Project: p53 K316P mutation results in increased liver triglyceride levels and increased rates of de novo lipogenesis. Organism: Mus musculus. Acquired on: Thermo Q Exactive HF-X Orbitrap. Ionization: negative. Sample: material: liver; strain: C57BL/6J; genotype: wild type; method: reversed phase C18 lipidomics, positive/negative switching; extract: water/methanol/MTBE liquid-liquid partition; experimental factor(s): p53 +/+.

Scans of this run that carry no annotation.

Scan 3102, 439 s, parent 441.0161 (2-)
>60%: [441.0165]
25-60%: [215.6682]
5-25%: [60.8146,69.6670,96.9592,115.9478,148.3279,174.1999,266.2726,359.3322,420.9888]

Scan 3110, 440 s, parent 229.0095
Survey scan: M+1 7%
>60%: [229.0095]

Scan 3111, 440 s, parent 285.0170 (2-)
>60%: [257.0218]
25-60%: [215.5870,264.9874]
5-25%: [60.8270,97.7572,112.2387,144.7771,216.9889,224.9988,231.3111,244.9846]

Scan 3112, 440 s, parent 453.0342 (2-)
>60%: [214.8187,453.0356]
25-60%: [213.0145]
5-25%: [59.6991,60.9908,60.9938,64.6710,68.7443,70.9290,143.0105,207.6501,239.0109]

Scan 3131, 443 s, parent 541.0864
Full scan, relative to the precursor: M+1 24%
>60%: [213.0141,497.0954]
25-60%: [215.0683]
5-25%: [60.9910,134.9064,195.0243,207.0947,215.1049,428.9768]

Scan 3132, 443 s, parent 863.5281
>60%: [214.9967]
5-25%: [60.9280,89.0860,91.9305,119.8680,121.8938,174.9691,213.0138,518.9427]

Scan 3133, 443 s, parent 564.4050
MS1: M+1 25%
>60%: [339.3273]
25-60%: [214.9882]
5-25%: [60.9261,149.1069,196.1539,206.8667,224.0698,282.0649,315.3620]

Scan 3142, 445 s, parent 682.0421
>60%: [60.9913,302.1874,453.0351]
25-60%: [213.0137,237.3018,507.8887,682.0418]

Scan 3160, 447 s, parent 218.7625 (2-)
>60%: [178.9919,198.9814,199.0000]
25-60%: [132.9890,154.9905,170.9858,190.9898,199.0172]
5-25%: [54.9521,57.6121,60.6412,74.3300,95.8986,113.0176]

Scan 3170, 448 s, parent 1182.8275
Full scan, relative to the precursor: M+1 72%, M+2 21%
>60%: [118.9799,197.1294,244.8008,252.8282,632.2714]

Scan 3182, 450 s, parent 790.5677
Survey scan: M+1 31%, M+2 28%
>60%: [60.9897,60.9928,258.1213]
25-60%: [71.9705,144.8724]

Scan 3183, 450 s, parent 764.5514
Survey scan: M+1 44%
>60%: [215.2928]
25-60%: [60.8694,764.5527]
5-25%: [55.1262,60.8664,94.5522,112.5060,157.5275,158.4173,160.7892]

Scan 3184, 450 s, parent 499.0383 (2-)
>60%: [215.2840,453.0321]
25-60%: [60.8650,146.9380,213.0154]
5-25%: [59.5531,63.7053,89.0195,93.0672,154.0053,161.2881,302.1894,354.0856,482.7868]

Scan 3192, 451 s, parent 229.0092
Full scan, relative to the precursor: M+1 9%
>60%: [229.0091]

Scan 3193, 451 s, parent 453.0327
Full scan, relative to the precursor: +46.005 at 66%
>60%: [453.0342]
25-60%: [213.0138]
5-25%: [55.9902,60.9912,143.0104,262.8100,280.3300,282.8090]

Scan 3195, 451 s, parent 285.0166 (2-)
>60%: [257.0213]
25-60%: [264.9902]
5-25%: [60.6427,61.3163,80.8376,83.4150,143.9636,175.1191,178.9915,216.9883,218.8337,218.8534,244.9840,293.4412]

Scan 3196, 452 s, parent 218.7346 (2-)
>60%: [170.9865,178.9923,198.9819,198.9995]
25-60%: [59.5893,60.6417,121.5475,132.9894,152.7786,190.9912]
5-25%: [63.9079,128.7568,154.9921]

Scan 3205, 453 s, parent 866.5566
>60%: [60.9917,499.7296]
25-60%: [128.0904,209.1331]

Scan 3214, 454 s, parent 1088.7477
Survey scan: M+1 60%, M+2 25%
>60%: [155.0823,197.1289,217.9111]
25-60%: [109.1006,143.1184,183.1132,186.1244,198.8611,256.2037,257.1602,302.1942,528.5276,554.2463,1088.7502]

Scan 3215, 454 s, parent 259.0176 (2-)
>60%: [259.0179]
25-60%: [213.0143]
5-25%: [143.0108,239.0151]
<5%: [60.6723,103.0538,163.0169,189.0164,192.9892,211.0160,214.0198,218.9866,238.9893,257.0048]

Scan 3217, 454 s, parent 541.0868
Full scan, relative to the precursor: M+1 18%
>60%: [213.0136,497.0960]
5-25%: [60.9923,96.0185,106.9713,141.9986,195.0242,379.1137]

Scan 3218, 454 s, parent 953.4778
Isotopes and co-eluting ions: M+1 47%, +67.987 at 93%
>60%: [82.1172,151.0992,232.1818,279.2336,327.2315,512.2194,726.8799,778.2154]

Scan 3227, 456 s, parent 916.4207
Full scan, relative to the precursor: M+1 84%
>60%: [78.9578]
25-60%: [124.0005,136.9791,434.8266,475.0047,487.2286,703.3458]

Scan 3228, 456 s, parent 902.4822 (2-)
>60%: [279.2329]
25-60%: [63.8355,67.1233,93.2525,108.2430]

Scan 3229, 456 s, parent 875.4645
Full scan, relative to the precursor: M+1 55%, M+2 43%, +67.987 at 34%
>60%: [60.9904,87.9513,279.2332,432.2265,624.2911]
25-60%: [104.0020,195.9052,200.0368,329.7225]

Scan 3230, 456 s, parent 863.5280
>60%: [60.9860,60.9893,213.0153]
25-60%: [650.1163,703.1606]

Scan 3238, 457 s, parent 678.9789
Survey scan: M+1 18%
>60%: [166.9917]
25-60%: [60.9894]
5-25%: [98.9944,109.8472,302.1900,314.9883,523.6690,559.9673]

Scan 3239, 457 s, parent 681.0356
>60%: [60.9899,681.0353]
25-60%: [132.1025,357.7145]

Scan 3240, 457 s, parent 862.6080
>60%: [202.1391,213.0150,623.0327,675.6663]
25-60%: [61.0033,164.0076,167.8912,219.0109]

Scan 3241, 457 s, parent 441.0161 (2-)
>60%: [441.0157]
25-60%: [214.9034]
5-25%: [55.2330,60.9548,60.9578,69.1456,90.0723,96.9589,119.9420,137.9812,148.2360,191.8235,298.7149]

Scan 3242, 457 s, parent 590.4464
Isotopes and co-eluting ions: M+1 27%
>60%: [214.8948]
25-60%: [336.2229,590.4432]
5-25%: [60.9541,114.9453,248.3000,302.2374,310.3325,536.2940]

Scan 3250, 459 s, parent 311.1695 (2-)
>60%: [311.1692]
5-25%: [183.0116,290.9837]
<5%: [55.7869,60.9904,60.9934,78.2392,83.7000,98.9549,103.3921,114.7289,184.0189,240.9890,293.2127]

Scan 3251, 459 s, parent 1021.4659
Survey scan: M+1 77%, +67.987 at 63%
>60%: [279.2324,712.3276]
25-60%: [75.4807,327.2337]

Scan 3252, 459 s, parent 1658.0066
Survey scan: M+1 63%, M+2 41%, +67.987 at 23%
>60%: [279.2342]
5-25%: [196.4335,283.2436,327.2330,349.3549,712.2131,1246.9761]

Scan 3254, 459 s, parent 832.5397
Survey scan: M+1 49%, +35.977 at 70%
>60%: [60.9875]
25-60%: [65.0802,98.0722,270.3247,764.5534,795.1755]

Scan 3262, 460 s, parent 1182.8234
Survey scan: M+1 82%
>60%: [156.9366,197.1308,424.2162,742.9294,958.4633]

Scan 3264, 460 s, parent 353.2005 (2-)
>60%: [353.2007]
25-60%: [96.9589]
5-25%: [60.9909]
<5%: [55.3479,70.2525,121.7558,167.8281,248.9947,266.9883,275.1543,281.3688,292.9824,306.5623,322.8916]

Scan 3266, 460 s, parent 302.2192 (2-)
>60%: [217.1536,257.0224]
25-60%: [60.7044,61.7643,81.6835,114.2003,165.9442,216.9893,256.0269,258.8261,282.0050,282.9822]
5-25%: [53.9784,57.3160]

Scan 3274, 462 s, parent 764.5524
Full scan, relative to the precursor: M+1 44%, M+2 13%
>60%: [764.5523]
25-60%: [60.9914]
5-25%: [74.9537,109.0115,118.9184,168.0082,431.0809,448.8759,465.5474,510.3827]

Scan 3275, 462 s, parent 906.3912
>60%: [302.2370]
25-60%: [107.9826,183.0907,227.9509,242.8920,288.0487]

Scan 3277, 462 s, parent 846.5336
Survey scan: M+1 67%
>60%: [277.2167,301.2184,572.3857,573.0112]
25-60%: [65.9882]

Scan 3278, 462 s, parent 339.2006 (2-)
>60%: [339.2002]
5-25%: [183.0114,216.6397,278.9852]
<5%: [51.7446,52.8083,57.0769,60.7337,71.6052,93.7780,94.4599,178.5366,216.6644,334.5187]

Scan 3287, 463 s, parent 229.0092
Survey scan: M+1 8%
>60%: [229.0091]
<5%: [214.8557]

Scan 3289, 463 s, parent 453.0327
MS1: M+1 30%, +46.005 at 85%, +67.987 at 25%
>60%: [453.0343]
25-60%: [213.0138]
5-25%: [60.9896,60.9926,64.0837,143.0103,181.1256]

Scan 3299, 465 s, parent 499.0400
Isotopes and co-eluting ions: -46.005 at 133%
>60%: [453.0338]
25-60%: [60.9933,213.0144]
5-25%: [60.9898,107.9902,108.1017,470.1604]

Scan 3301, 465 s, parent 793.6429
>60%: [60.9904,61.9873,302.1852]
25-60%: [278.2626]

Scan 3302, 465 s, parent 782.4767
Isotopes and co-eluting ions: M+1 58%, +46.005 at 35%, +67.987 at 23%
>60%: [60.9874]
25-60%: [65.9750,105.9172,177.9041]

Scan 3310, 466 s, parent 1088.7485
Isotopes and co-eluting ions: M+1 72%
>60%: [197.1288,217.9392]
25-60%: [92.9101,134.0209,143.1181,155.0819,186.1231,256.2017,508.3526,817.5460,893.6183,1062.2024,1088.7526]

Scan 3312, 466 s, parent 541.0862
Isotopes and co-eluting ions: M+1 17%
>60%: [213.0141,497.0960]
5-25%: [71.9553,218.8475,343.1488]

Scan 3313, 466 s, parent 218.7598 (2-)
>60%: [170.9868,178.9920,198.9807,198.9990]
25-60%: [132.9897,154.9917]
5-25%: [51.4806,62.1479,64.0218,67.9243,89.0236,105.8263,113.4084,138.4286]

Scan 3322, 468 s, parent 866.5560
>60%: [60.9881]
25-60%: [236.2703,290.8952,303.9904,430.9465,644.5979]

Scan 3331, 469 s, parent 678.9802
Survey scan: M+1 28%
>60%: [166.9918]
5-25%: [60.9907,77.0769,188.8751,234.2402,302.2353,314.9858,320.2189,636.2990]

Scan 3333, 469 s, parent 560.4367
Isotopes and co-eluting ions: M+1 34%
>60%: [560.4359]
5-25%: [60.9903,333.2127,416.4079,530.6966]

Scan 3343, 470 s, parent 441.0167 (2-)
>60%: [441.0171]
5-25%: [60.9915,89.6488,95.4987,96.9587,100.2082,136.7734,182.9549,390.1779,393.0022]
<5%: [156.5306]

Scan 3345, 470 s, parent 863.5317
>60%: [60.9907,213.0155]
25-60%: [60.9938,86.0534,343.4238,607.1501]

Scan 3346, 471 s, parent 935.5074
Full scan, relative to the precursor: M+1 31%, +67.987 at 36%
>60%: [153.0874,302.1796,329.2498]
25-60%: [68.9724]

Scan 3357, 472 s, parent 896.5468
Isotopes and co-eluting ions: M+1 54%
>60%: [66.3081,84.8834,158.6463,231.8481,378.3624,386.5406]

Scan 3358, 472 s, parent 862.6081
>60%: [60.9892,213.0139,824.2686]
25-60%: [60.9862,159.1579,173.1395,188.8605,272.1378]

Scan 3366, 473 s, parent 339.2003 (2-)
>60%: [339.2007]
5-25%: [183.0116,290.9862,318.9833]
<5%: [60.9918,65.8515,69.5386,184.7280,278.9872,298.9939]

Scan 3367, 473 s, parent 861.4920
>60%: [214.8599]
25-60%: [60.9719]
5-25%: [69.9126,213.0129,231.9335,244.1200,279.2321,768.5107]

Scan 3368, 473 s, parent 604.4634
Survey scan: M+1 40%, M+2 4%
>60%: [350.2366,604.4622]
5-25%: [60.9917,333.2112,352.2384,392.2474]
<5%: [197.0348,302.2368,336.2229,351.2381]

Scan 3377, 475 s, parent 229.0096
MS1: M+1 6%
>60%: [229.0095]

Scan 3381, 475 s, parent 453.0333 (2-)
>60%: [453.0344]
25-60%: [213.0146,215.5868]
5-25%: [52.7139,60.8266,60.8296,70.1239,84.8269,140.1668,143.0109,211.0648,215.5620,253.1128,407.0748]

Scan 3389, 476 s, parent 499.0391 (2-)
>60%: [453.0341]
25-60%: [60.9911]
5-25%: [52.3101,61.2692,65.5599,83.3895,93.9501,112.3318,129.6013,181.1127,221.8621,228.0954,453.1859,458.2115]

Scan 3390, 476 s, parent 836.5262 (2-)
>60%: [60.9920]
25-60%: [60.9890,61.1422,66.0468,125.8524,131.0347,132.6013,171.9652,218.6868,732.0259]

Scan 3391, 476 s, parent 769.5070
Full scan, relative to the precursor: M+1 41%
>60%: [279.2329]
25-60%: [60.9910]
5-25%: [129.8812,165.1009,173.0092,672.8042]

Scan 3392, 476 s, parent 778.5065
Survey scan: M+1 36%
>60%: [60.9906,474.6954]
25-60%: [65.9025,104.9640,176.0437,238.1918,239.8662]

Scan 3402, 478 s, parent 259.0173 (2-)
>60%: [259.0177]
25-60%: [213.0143]
5-25%: [143.0106,239.0150]
<5%: [163.0169,174.9993,190.9919,192.9888,196.0915,211.0163,217.9440,218.9879,230.9851,257.0056]

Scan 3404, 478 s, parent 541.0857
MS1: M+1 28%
>60%: [213.0143,497.0965]
5-25%: [60.9907,180.8692,195.0248,257.0044,508.5021]

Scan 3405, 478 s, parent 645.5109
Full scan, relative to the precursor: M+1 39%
>60%: [59.0127,60.9883]
25-60%: [272.1178,356.4424,436.2387]

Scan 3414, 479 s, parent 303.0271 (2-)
>60%: [257.0217]
25-60%: [216.9897,282.9789]
5-25%: [51.2395,51.5462,60.9911,60.9941,66.5191,106.8753,157.3840,234.0779,254.9859,262.9945,316.0678]

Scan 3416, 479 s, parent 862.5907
>60%: [60.9923,213.0148]
25-60%: [90.9319,178.9667,758.3093]

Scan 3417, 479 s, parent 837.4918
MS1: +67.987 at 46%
>60%: [279.2332]
25-60%: [60.9892,302.2366]
5-25%: [258.0360,291.1840,470.4579]

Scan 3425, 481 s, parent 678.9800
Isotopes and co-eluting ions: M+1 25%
>60%: [166.9918]
5-25%: [60.9918,94.0105,144.9922,308.1479,314.9860,414.9672,678.9851]

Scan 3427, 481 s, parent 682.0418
>60%: [453.0297]
25-60%: [213.0144,246.7371,451.4478,543.7947,682.0466]

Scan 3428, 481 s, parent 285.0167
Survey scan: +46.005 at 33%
>60%: [257.0219]
25-60%: [264.9866]
5-25%: [60.9914,216.9894,244.9832]

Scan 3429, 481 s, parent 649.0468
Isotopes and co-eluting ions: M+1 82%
>60%: [649.0473]
25-60%: [60.9897,435.0186]
5-25%: [251.2601,441.0826,456.4644]

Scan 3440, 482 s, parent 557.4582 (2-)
>60%: [215.6644]
25-60%: [215.6902,264.6712,557.4586]
5-25%: [65.6818,66.2152,72.6055,111.0416,129.1543,133.7266,156.3985,192.4538]

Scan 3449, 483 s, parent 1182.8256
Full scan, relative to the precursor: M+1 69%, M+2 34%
>60%: [96.1153,213.1055,221.1026,260.9023,357.2401,376.6750,392.8819,583.9070,1058.9017]

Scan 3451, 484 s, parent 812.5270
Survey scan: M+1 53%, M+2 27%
>60%: [277.2175]
25-60%: [60.9937,283.2430,302.2359,327.2364]
5-25%: [60.9907,119.9106]

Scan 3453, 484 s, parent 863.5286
>60%: [60.9877,213.0141,302.1899]
25-60%: [150.9397,627.6195]

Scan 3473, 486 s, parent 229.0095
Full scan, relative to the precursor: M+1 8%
>60%: [229.0094]

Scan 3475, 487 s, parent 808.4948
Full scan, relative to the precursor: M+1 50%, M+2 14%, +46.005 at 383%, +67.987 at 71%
>60%: [60.9931,211.2206,217.1263,301.2169,302.2360]
25-60%: [68.8876,121.9594]

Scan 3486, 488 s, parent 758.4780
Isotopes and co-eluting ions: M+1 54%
>60%: [62.0413,112.0924,303.2315,430.9640,437.0830]

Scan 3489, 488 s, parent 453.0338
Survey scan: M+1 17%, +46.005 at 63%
>60%: [213.0142,453.0334]
25-60%: [143.0112]
5-25%: [57.9342,61.9136,67.0012,80.9200,239.0115,278.8587]

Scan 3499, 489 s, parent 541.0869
>60%: [213.0143,497.0967]
5-25%: [55.0770,66.9007,70.9488,195.0235,215.1471,299.9207,358.8129]

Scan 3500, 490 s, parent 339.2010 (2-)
>60%: [339.1999]
5-25%: [183.0117,278.9869,318.9816]
<5%: [60.9919,78.7800,85.3937,140.3004,216.6683,290.9863,298.9890,302.1931,310.2227,315.8019]

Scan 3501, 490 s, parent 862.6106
>60%: [60.9884,213.0142]
25-60%: [85.9077,116.0013,308.7009,459.0562,542.1570,546.1711,703.6434]

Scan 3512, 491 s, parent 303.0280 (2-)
>60%: [257.0220]
25-60%: [216.9896,217.1535,254.9866,282.9774]
5-25%: [60.7071,79.9563,91.3176,123.8761,196.3548,234.9978,262.9934]

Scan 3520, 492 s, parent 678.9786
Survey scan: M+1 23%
>60%: [166.9920]
25-60%: [678.9784]
5-25%: [54.9418,60.9925,100.1039,132.9819,235.7293,250.0778,302.1882,314.9867]

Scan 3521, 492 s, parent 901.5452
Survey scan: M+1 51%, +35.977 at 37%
>60%: [74.0158,302.2344,472.1283]
25-60%: [228.0146,270.9493,326.1353]
